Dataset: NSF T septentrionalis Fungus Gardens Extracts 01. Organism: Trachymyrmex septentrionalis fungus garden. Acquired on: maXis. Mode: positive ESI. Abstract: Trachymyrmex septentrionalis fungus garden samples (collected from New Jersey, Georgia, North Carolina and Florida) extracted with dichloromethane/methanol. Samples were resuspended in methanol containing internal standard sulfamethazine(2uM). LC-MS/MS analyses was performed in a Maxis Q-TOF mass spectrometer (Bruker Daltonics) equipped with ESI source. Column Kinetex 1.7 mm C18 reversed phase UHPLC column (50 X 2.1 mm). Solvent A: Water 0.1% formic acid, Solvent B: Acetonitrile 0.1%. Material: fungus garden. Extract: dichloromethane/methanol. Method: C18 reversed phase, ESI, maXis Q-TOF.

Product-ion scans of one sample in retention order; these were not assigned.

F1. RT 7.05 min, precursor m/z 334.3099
peaks <- data.frame(mz = c(185.1332, 234.1304, 235.2033, 250.1225, 251.1228, 252.1370, 256.2135, 269.2250, 332.2032),
  intensity = c(44, 55, 73, 1000, 85, 92, 42, 43, 161))

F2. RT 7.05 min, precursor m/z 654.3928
peaks <- data.frame(mz = c(203.0663, 213.0903, 265.1575, 266.1569, 301.1384, 308.2926, 309.2934, 312.1995, 313.1985, 343.1651, 343.2048, 344.2084, 348.2838, 374.2040, 374.2962, 378.2282, 380.2350, 654.3916),
  intensity = c(66, 186, 451, 65, 47, 109, 101, 189, 79, 44, 1000, 216, 78, 44, 194, 58, 43, 127))

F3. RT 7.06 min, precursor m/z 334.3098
peaks <- data.frame(mz = c(179.0808, 179.9909, 214.1629, 217.1128, 224.2032, 227.0640, 228.0626, 250.1217, 251.1251, 252.1371, 259.1098, 314.1593, 316.1727, 332.2026, 332.3279),
  intensity = c(59, 42, 41, 51, 43, 271, 66, 1000, 190, 137, 41, 43, 77, 387, 101))

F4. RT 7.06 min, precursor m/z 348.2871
peaks <- data.frame(mz = c(173.1336, 202.0835, 203.0776, 213.1380, 215.0871, 217.0973, 222.1844, 224.0532, 227.1995, 231.1136, 238.1254, 239.0842, 265.2764, 266.1542, 267.1550, 346.2516, 346.3452, 348.2829),
  intensity = c(234, 328, 202, 232, 332, 200, 434, 228, 267, 363, 200, 193, 336, 1000, 226, 273, 470, 674))

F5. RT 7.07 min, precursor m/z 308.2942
peaks <- data.frame(mz = c(177.1620, 184.1691, 189.0758, 189.1663, 198.0580, 198.1832, 203.1763, 219.2075, 226.2136, 240.2301, 252.2352, 255.2068, 266.2821, 266.3097, 267.1260, 274.2274, 279.1158, 308.2980),
  intensity = c(106, 379, 88, 115, 361, 171, 91, 108, 124, 226, 105, 93, 243, 95, 99, 100, 164, 1000))

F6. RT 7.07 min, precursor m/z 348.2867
peaks <- data.frame(mz = c(204.0893, 215.0843, 216.0955, 217.1008, 222.1875, 223.1902, 229.0267, 229.1024, 230.1052, 231.1155, 233.0940, 266.1519, 313.1833, 317.1369, 333.1263, 346.2507, 346.3432, 348.2863),
  intensity = c(165, 146, 350, 151, 355, 166, 183, 218, 200, 736, 252, 1000, 159, 158, 250, 529, 347, 768))

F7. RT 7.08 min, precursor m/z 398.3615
peaks <- data.frame(mz = c(191.1413, 213.1627, 215.0889, 216.0905, 219.1161, 220.1183, 229.1013, 229.1953, 231.1167, 232.1173, 241.1537, 245.1031, 247.1110, 255.2065, 273.2191, 300.2357, 318.2392, 362.3378),
  intensity = c(157, 118, 180, 279, 293, 123, 557, 120, 1000, 116, 110, 95, 369, 200, 111, 99, 115, 200))

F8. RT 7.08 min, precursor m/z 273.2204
peaks <- data.frame(mz = c(188.1510, 195.1528, 199.1521, 203.0838, 215.0852, 219.1144, 231.0778, 233.1387, 243.2033, 245.0372, 246.0045, 246.0429, 247.0564, 248.0595, 254.0678, 257.1636, 258.0558, 271.1703),
  intensity = c(122, 99, 155, 194, 672, 102, 148, 112, 114, 252, 102, 178, 1000, 97, 94, 94, 181, 97))

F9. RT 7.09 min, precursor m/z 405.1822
peaks <- data.frame(mz = c(198.2234, 201.1299, 202.0745, 216.0941, 217.1008, 231.1167, 244.2093, 299.0746, 301.0550, 320.2571, 322.2484, 343.1996, 364.2073, 365.2020, 402.3338, 403.1752, 403.3402, 405.1781),
  intensity = c(102, 103, 132, 90, 143, 1000, 114, 93, 102, 146, 101, 91, 178, 86, 569, 86, 165, 244))

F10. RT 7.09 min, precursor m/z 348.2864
peaks <- data.frame(mz = c(178.1206, 183.1181, 205.1017, 215.0832, 216.0944, 216.1332, 217.0946, 222.1850, 228.0880, 229.1047, 230.1085, 231.1152, 243.1157, 255.2105, 266.1526, 289.2068, 346.2472, 348.2841),
  intensity = c(203, 552, 354, 409, 712, 171, 401, 248, 176, 310, 255, 979, 281, 263, 1000, 165, 424, 433))

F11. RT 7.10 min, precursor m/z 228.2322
peaks <- data.frame(mz = c(185.1265, 196.1071, 199.1480, 201.1617, 202.0764, 203.0893, 215.0861, 215.1139, 216.0933, 216.1232, 228.2324),
  intensity = c(11, 16, 12, 15, 17, 15, 146, 28, 117, 12, 1000))

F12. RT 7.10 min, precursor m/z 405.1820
peaks <- data.frame(mz = c(217.0986, 225.0486, 230.1056, 231.1125, 232.1228, 295.1125, 320.2619, 327.1766, 343.2034, 357.1729, 364.2101, 371.1021, 383.1943, 402.3337, 403.1543, 403.2811, 403.3304, 405.1815),
  intensity = c(321, 177, 221, 629, 527, 197, 248, 310, 165, 183, 176, 186, 171, 1000, 176, 169, 443, 852))

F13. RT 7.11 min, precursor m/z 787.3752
peaks <- data.frame(mz = c(403.1663, 405.1815, 406.1862, 783.4048, 784.4181, 785.4280),
  intensity = c(158, 1000, 228, 58, 58, 46))

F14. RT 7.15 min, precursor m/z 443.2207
peaks <- data.frame(mz = c(184.0404, 198.0602, 210.0584, 228.0682, 229.0718, 231.0795, 231.1192, 233.0908, 254.1790, 262.0868, 265.1569, 272.0577, 331.1352, 341.1338, 343.2002, 382.2065, 383.2048, 441.3297),
  intensity = c(201, 297, 1000, 653, 262, 209, 190, 188, 225, 267, 878, 484, 932, 196, 369, 773, 629, 247))

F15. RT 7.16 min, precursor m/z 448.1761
peaks <- data.frame(mz = c(189.0879, 212.1033, 217.1110, 247.0800, 259.1255, 260.1493, 288.0847, 322.1589, 335.1420, 388.1237, 404.1874, 405.1992, 406.1868, 415.1749, 419.4018, 445.3213, 446.2872, 448.1712),
  intensity = c(86, 94, 92, 97, 110, 98, 91, 109, 167, 88, 1000, 131, 110, 113, 168, 99, 154, 854))

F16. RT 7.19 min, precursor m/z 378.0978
peaks <- data.frame(mz = c(197.0940, 228.0923, 230.0994, 233.0947, 243.1044, 245.0963, 245.1312, 246.1263, 251.1036, 260.0240, 260.1449, 261.0888, 272.1491, 361.1577, 375.2449, 376.2057, 376.2519, 378.0945),
  intensity = c(121, 150, 106, 121, 129, 109, 108, 119, 113, 109, 126, 139, 229, 108, 115, 1000, 129, 519))

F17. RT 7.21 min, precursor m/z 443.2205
peaks <- data.frame(mz = c(184.0466, 185.0424, 196.1272, 210.0573, 211.0629, 228.0689, 229.1768, 248.2130, 254.1753, 256.0685, 265.1603, 272.0591, 343.2077, 375.1913, 382.2069, 383.2075, 440.3291, 441.3220),
  intensity = c(176, 84, 74, 363, 67, 334, 66, 68, 232, 114, 156, 1000, 69, 80, 526, 268, 70, 162))

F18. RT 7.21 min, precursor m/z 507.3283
peaks <- data.frame(mz = c(181.1013, 203.1426, 247.2063, 381.1872, 409.3086, 410.3134, 507.3285),
  intensity = c(11, 13, 10, 12, 224, 63, 1000))

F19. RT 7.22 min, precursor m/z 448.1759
peaks <- data.frame(mz = c(185.1299, 232.0395, 261.0917, 404.1856, 405.1874, 406.1852, 448.1771),
  intensity = c(42, 49, 40, 905, 196, 41, 1000))

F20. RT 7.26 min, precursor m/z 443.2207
peaks <- data.frame(mz = c(184.0454, 210.0556, 226.1790, 228.0649, 249.0889, 254.0511, 255.1299, 263.1039, 272.0587, 273.0612, 274.0529, 314.2480, 329.1305, 375.1858, 382.2044, 393.1931, 441.2586, 441.3903),
  intensity = c(419, 354, 211, 751, 591, 228, 234, 251, 1000, 442, 246, 223, 247, 219, 834, 303, 243, 320))

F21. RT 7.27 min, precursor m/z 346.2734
peaks <- data.frame(mz = c(183.1170, 191.0869, 199.1473, 205.1033, 215.0820, 216.0930, 217.0968, 228.1042, 229.1017, 231.0787, 231.1167, 233.0973, 239.1800, 253.1016, 254.1060, 257.1912, 344.3348, 346.2686),
  intensity = c(361, 202, 271, 200, 341, 1000, 295, 287, 636, 331, 363, 515, 281, 465, 245, 212, 295, 697))

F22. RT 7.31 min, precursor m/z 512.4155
peaks <- data.frame(mz = c(183.1198, 187.1192, 191.0889, 202.0740, 212.0552, 215.0860, 219.1171, 230.0686, 231.1204, 234.1019, 249.0916, 256.1725, 283.1766, 327.2064, 357.1248, 363.1171, 404.2910, 410.3087),
  intensity = c(1000, 919, 493, 536, 498, 625, 483, 488, 502, 692, 749, 507, 597, 744, 830, 536, 493, 550))

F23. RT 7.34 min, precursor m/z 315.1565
peaks <- data.frame(mz = c(178.0835, 211.1546, 217.0795, 219.1572, 222.1349, 223.1268, 226.1791, 234.1256, 234.1784, 245.0816, 253.1758, 254.1610, 255.1697, 256.1672, 257.2213, 260.2416, 308.1169, 313.2019),
  intensity = c(581, 1000, 463, 449, 595, 698, 439, 444, 668, 581, 458, 468, 829, 458, 625, 576, 590, 712))

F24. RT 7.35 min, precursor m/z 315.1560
peaks <- data.frame(mz = c(183.1155, 185.0912, 197.1341, 199.1055, 203.1132, 205.1866, 209.1291, 217.1557, 232.1404, 232.1719, 234.1808, 237.1623, 245.0735, 246.0779, 257.2249, 262.2605, 313.1450, 313.2137),
  intensity = c(617, 336, 575, 430, 506, 349, 447, 400, 438, 494, 1000, 408, 660, 370, 455, 443, 353, 447))

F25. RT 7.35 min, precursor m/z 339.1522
peaks <- data.frame(mz = c(233.1094, 234.1131, 235.1066, 256.2614, 258.1869),
  intensity = c(1000, 150, 57, 53, 53))

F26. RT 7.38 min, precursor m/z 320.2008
peaks <- data.frame(mz = c(174.0938, 175.1485, 183.1174, 184.0758, 185.1347, 188.1534, 189.0730, 189.1617, 201.1608, 205.1278, 209.0931, 223.1550, 245.1336, 246.1314, 255.2102, 271.2353, 273.2180, 287.2329),
  intensity = c(326, 326, 338, 326, 307, 338, 354, 429, 335, 589, 348, 310, 586, 367, 1000, 398, 492, 317))

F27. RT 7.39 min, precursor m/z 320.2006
peaks <- data.frame(mz = c(173.1303, 178.0830, 180.0692, 189.0759, 203.0817, 204.0949, 215.0896, 219.1239, 226.1277, 231.1225, 237.1148, 239.0856, 241.1546, 245.1449, 255.2112, 271.2422, 301.2178, 318.2757),
  intensity = c(756, 401, 615, 767, 431, 420, 427, 523, 546, 519, 450, 405, 1000, 405, 649, 634, 721, 473))

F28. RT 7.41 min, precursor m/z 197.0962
peaks <- data.frame(mz = c(177.0701, 178.0780, 179.0803, 181.0706, 181.0934, 181.1264, 182.0695, 191.1450),
  intensity = c(115, 1000, 90, 151, 137, 70, 303, 167))

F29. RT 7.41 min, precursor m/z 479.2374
peaks <- data.frame(mz = c(207.1300, 216.0953, 224.0848, 227.0605, 229.0824, 229.1680, 263.1237, 264.1266, 265.1039, 310.1253, 311.1221, 360.1714, 372.3189, 374.0711, 385.2316, 386.2370, 432.2278, 477.3185),
  intensity = c(146, 177, 143, 184, 125, 113, 1000, 201, 313, 418, 116, 122, 122, 227, 316, 173, 167, 223))

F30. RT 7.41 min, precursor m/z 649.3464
peaks <- data.frame(mz = c(231.1125, 235.1113, 283.2608, 309.2207, 309.2785, 312.1454, 313.1573, 321.2402, 339.1718, 340.1841, 340.2656, 347.2397, 415.2106, 417.2191, 418.2253, 509.4534, 523.1688, 579.2355),
  intensity = c(72, 132, 79, 71, 66, 84, 90, 177, 122, 66, 95, 64, 65, 1000, 388, 101, 100, 103))
